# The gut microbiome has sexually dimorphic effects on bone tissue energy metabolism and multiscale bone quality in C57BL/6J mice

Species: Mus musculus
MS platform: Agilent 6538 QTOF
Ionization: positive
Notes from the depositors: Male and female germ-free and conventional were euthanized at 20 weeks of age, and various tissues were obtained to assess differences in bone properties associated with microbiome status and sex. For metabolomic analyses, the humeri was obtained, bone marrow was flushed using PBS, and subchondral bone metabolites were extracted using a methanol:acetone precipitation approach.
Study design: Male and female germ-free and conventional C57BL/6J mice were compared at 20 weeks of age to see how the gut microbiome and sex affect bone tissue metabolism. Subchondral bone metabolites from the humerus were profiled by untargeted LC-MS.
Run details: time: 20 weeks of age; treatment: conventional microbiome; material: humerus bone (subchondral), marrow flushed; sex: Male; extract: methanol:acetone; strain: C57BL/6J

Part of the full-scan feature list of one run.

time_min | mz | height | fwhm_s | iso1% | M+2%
0.08 | 106.955 | 4.8e2 | 2 | - | -
0.10 | 314.995 | 5.9e2 | 2 | - | -
0.12 | 113.105 | 4.7e2 | 3 | - | -
0.17 | 437.183 | 2.5e3 | 10 | - | -
0.17 | 198.121 | 2.2e3 | 6 | - | -
0.19 | 162.123 | 1.0e4 | 40 | - | -
0.19 | 102.169 | 8.1e3 | 39 | - | -
0.19 | 138.097 | 7.5e3 | 41 | - | -
0.19 | 270.969 | 6.2e3 | 16 | - | -
0.19 | 134.016 | 5.8e3 | 36 | - | -
0.19 | 122.141 | 5.0e3 | 40 | - | -
0.19 | 498.891 | 3.8e3 | 30 | - | -
0.19 | 298.965 | 3.7e3 | 38 | - | -
0.19 | 123.135 | 3.0e3 | 42 | - | -
0.19 | 274.058 | 2.6e3 | 40 | - | -
0.19 | 355.141 | 1.9e3 | 11 | - | -
0.19 | 128.140 | 1.9e3 | 39 | - | -
0.19 | 158.013 | 1.9e3 | 12 | - | -
0.19 | 838.824 | 1.8e3 | 21 | - | -
0.19 | 315.181 | 1.5e3 | 5 | - | -
0.19 | 147.087 | 1.5e3 | 11 | - | -
0.19 | 102.208 | 1.0e3 | 14 | - | -
0.21 | 120.983 | 3.9e3 | 36 | - | -
0.21 | 131.959 | 3.5e3 | 40 | - | -
0.21 | 634.865 | 2.6e3 | 27 | - | -
0.21 | 163.125 | 2.3e3 | 11 | - | -
0.21 | 269.985 | 2.2e3 | 25 | - | -
0.21 | 213.139 | 1.7e3 | 14 | - | -
0.21 | 369.252 | 1.5e3 | 7 | - | -
0.21 | 906.811 | 1.4e3 | 6 | - | -
0.21 | 174.010 | 1.0e3 | 7 | - | -
0.23 | 294.932 | 1.1e4 | 39 | - | -
0.23 | 144.977 | 4.3e3 | 40 | - | -
0.23 | 243.936 | 2.8e3 | 9 | - | -
0.23 | 107.070 | 2.7e3 | 36 | - | -
0.23 | 192.155 | 1.7e3 | 12 | - | -
0.23 | 123.154 | 1.6e3 | 40 | - | -
0.23 | 329.100 | 1.6e3 | 23 | - | -
0.23 | 141.134 | 1.4e3 | 25 | - | -
0.23 | 268.257 | 1.4e3 | 9 | - | -
